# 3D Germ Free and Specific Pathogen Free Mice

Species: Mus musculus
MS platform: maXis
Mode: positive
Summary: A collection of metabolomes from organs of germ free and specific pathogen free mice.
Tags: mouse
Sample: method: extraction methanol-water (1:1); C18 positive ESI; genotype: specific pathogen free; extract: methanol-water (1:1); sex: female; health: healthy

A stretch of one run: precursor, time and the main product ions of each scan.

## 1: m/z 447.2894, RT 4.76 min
447.2886: 1000
159.9857: 161
89.0614: 159
155.0831: 159
334.1352: 143
337.2102: 143
218.1175: 139
274.1074: 136
115.0338: 132
188.9620: 132
212.0248: 125
226.9481: 125
335.1716: 125
339.2246: 125

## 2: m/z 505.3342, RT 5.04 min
505.3336: 1000
340.0809: 167
278.0612: 156
418.2032: 156
260.8506: 151
133.9691: 140
224.9999: 138
328.8946: 135
481.0809: 135
229.0343: 131
378.0096: 128
503.3022: 128
246.9872: 124
276.9949: 119

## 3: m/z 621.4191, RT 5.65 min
621.4164: 1000
477.9719: 164
478.0110: 164
167.9832: 157
389.1707: 157
439.0042: 154
316.1462: 147
472.4339: 143
191.1597: 140
359.9943: 133
364.8420: 133
502.0488: 133
184.0686: 131
349.2733: 131

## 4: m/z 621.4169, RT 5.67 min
621.4155: 1000
86.0574: 154
187.1329: 139
364.8538: 137
516.5799: 137
475.9884: 133
426.0116: 124
326.1028: 122
380.0024: 122
475.0478: 118
449.8838: 112
488.8684: 112
224.9312: 110
132.8875: 108

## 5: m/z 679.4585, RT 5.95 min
679.4579: 1000
206.9408: 153
319.1400: 145
417.1827: 136
70.9723: 134
207.1124: 128
406.8693: 124
313.2124: 116
421.0651: 116
410.2686: 112
436.0770: 112
490.7640: 110
164.9261: 108
210.1617: 108

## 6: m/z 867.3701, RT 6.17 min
453.1675: 1000
454.1701: 248
455.1680: 208
437.1896: 104
456.1685: 99
453.2546: 58
329.0673: 55
721.0514: 55
326.1063: 54
481.1589: 53
711.0723: 51
184.0767: 49
409.2871: 49
436.3057: 47

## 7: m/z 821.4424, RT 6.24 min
437.1924: 1000
438.1927: 750
344.9332: 184
716.9634: 180
407.2431: 175
628.9831: 157
437.2755: 155
453.2083: 155
241.0376: 149
372.1844: 149
471.2039: 144
393.4180: 140
408.2406: 140
504.2880: 137

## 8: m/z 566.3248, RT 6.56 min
184.0727: 1000
146.9824: 273
361.2791: 152
507.2617: 141
501.1899: 133
178.1684: 129
333.1909: 127
86.0924: 120
187.0240: 114
237.1063: 112
143.0094: 110
283.1088: 109
471.1664: 109
147.1202: 105

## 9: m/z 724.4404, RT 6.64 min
184.0720: 1000
185.0733: 192
497.3492: 111
291.0237: 102
393.9899: 98
496.3390: 95
184.1051: 92
706.4122: 92
328.1125: 88
722.4989: 83
221.9952: 80
724.4439: 80
104.1026: 79
722.4454: 78

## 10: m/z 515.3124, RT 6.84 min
459.2482: 1000
313.2772: 145
104.1095: 134
105.0030: 92
425.1300: 92
295.2235: 91
309.8936: 86
460.2538: 85
431.0939: 83
285.0959: 82
456.2519: 82
215.9680: 81
314.2725: 81
485.2623: 78

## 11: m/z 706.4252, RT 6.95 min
184.0748: 1000
185.0707: 183
704.4453: 130
276.0764: 100
641.3489: 95
704.4039: 93
504.3491: 87
690.4211: 83
96.1089: 80
544.2772: 76
441.1243: 75
168.0482: 72
446.9047: 71
435.3026: 69

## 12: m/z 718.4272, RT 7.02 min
184.0733: 1000
718.4372: 181
98.9750: 133
267.1194: 131
171.1257: 130
62.9278: 127
124.9704: 122
632.0778: 122
135.9111: 116
286.9921: 114
537.3878: 114
199.0984: 112
86.0943: 108
185.0759: 108

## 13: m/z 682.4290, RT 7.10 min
184.0725: 1000
632.3888: 248
125.0038: 127
391.1936: 99
343.2088: 84
211.0968: 82
203.1779: 76
218.0883: 76
365.1465: 73
429.0246: 73
387.2523: 69
636.4387: 68
181.0324: 67
337.0305: 65

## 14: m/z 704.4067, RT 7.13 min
184.0726: 1000
496.3466: 122
185.0786: 103
179.0664: 97
249.1159: 96
142.0767: 95
451.2086: 95
521.3390: 93
104.1066: 83
403.1812: 81
542.3621: 81
302.1458: 79
125.0003: 78
419.2482: 75

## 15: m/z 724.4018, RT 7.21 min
184.0732: 1000
341.3028: 166
721.4791: 149
175.1013: 133
536.2505: 128
139.0742: 121
382.3040: 116
139.0390: 113
422.2312: 113
669.3450: 107
199.1995: 104
720.2410: 104
186.0794: 102
395.2222: 102

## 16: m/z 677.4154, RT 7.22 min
184.0736: 1000
349.2326: 712
185.0786: 275
350.2400: 180
677.4138: 178
104.1087: 87
464.6980: 82
376.4652: 79
135.0781: 71
164.9264: 71
433.3141: 70
347.7783: 69
146.0686: 66
435.1857: 66

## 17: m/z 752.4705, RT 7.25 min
184.0739: 1000
752.4635: 202
349.2339: 145
699.4462: 125
368.2417: 113
489.3470: 94
521.0997: 93
524.0215: 89
211.0970: 88
225.0747: 88
185.0791: 85
698.8501: 85
704.4263: 85
156.0628: 83

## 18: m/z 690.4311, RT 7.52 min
184.0733: 1000
690.4326: 117
453.3438: 80
86.0999: 74
98.9816: 72
267.2722: 71
167.8263: 70
301.1413: 68
185.0742: 65
646.4088: 65
279.2790: 64
105.0683: 62
672.4126: 62
546.3790: 60

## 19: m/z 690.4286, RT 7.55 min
184.0740: 1000
688.4129: 106
115.9055: 91
80.9715: 88
673.4263: 88
207.1015: 86
375.2516: 84
213.2190: 83
534.2228: 82
185.0641: 79
184.0190: 77
385.3108: 77
227.0892: 76
451.1883: 76

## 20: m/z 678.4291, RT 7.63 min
184.0737: 1000
331.2266: 153
676.3453: 147
341.2967: 140
121.0567: 132
195.0627: 130
619.4904: 130
361.0167: 128
262.0841: 126
464.0241: 122
499.3571: 122
138.9027: 120
207.1178: 120
341.1732: 116

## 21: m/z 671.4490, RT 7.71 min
347.2191: 1000
184.0717: 640
477.3514: 255
348.2248: 199
375.2412: 161
322.2501: 154
346.2566: 154
371.1999: 154
321.2491: 147
345.1145: 125
137.0595: 123
552.4227: 121
319.2180: 120
121.0287: 118

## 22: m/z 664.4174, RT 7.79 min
184.0726: 1000
185.0744: 104
61.9007: 79
477.3613: 78
661.4459: 70
224.1003: 69
121.1008: 68
496.7589: 62
521.3713: 62
145.0900: 61
157.8457: 61
213.9803: 60
244.0903: 60
363.2762: 60

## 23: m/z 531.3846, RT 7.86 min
531.3848: 1000
301.1445: 142
143.0115: 136
180.0679: 124
164.9313: 122
233.1558: 122
355.1830: 120
138.1846: 116
306.2194: 114
147.9750: 108
337.1432: 108
461.2372: 108
291.2236: 106
327.1588: 104

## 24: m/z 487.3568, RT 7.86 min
487.3571: 1000
155.0162: 167
135.0087: 148
154.9395: 144
329.2331: 142
308.9981: 129
158.1529: 127
264.2710: 127
184.0716: 124
455.3009: 124
179.0052: 116
222.1106: 109
242.8400: 101
130.0815: 99

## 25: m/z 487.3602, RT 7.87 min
487.3613: 1000
184.0807: 130
175.1064: 113
235.0325: 104
456.1200: 102
233.0345: 101
351.2528: 101
305.0796: 99
216.1373: 94
153.0229: 92
359.1238: 92
261.0301: 90
438.1761: 87
303.1625: 85

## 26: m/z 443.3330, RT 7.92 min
443.3340: 1000
239.1950: 140
267.0636: 116
304.9957: 114
419.2515: 112
184.0717: 108
99.0460: 106
241.0780: 104
219.0958: 102
312.1822: 99
366.3659: 97
355.1974: 95
273.1204: 87
311.1890: 87

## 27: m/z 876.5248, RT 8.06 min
184.0723: 1000
876.5297: 281
874.5598: 151
411.2201: 105
184.8368: 100
104.1067: 95
299.1990: 94
842.4821: 91
443.1632: 88
611.2178: 88
124.9349: 87
185.0759: 87
478.3326: 85
648.4301: 85

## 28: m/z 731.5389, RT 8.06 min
377.2654: 1000
184.0729: 399
378.2686: 245
377.3144: 120
345.9346: 68
415.2125: 68
138.1357: 64
367.1358: 63
80.0706: 60
286.1880: 60
121.0986: 58
358.1530: 57
173.0320: 55
671.3986: 55

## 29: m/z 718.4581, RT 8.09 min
184.0727: 1000
363.2881: 316
718.4620: 172
307.0240: 132
361.1804: 132
367.2198: 121
701.4395: 119
282.0667: 117
193.1137: 116
377.3298: 111
600.3272: 111
185.0752: 109
80.9500: 104
366.2757: 102

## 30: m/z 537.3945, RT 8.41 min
537.3973: 1000
255.0148: 143
133.1055: 139
311.2812: 125
185.0694: 122
349.2109: 120
164.9265: 118
210.9901: 114
396.9988: 112
343.2227: 110
335.2521: 108
403.2855: 108
183.0091: 104
384.3242: 102
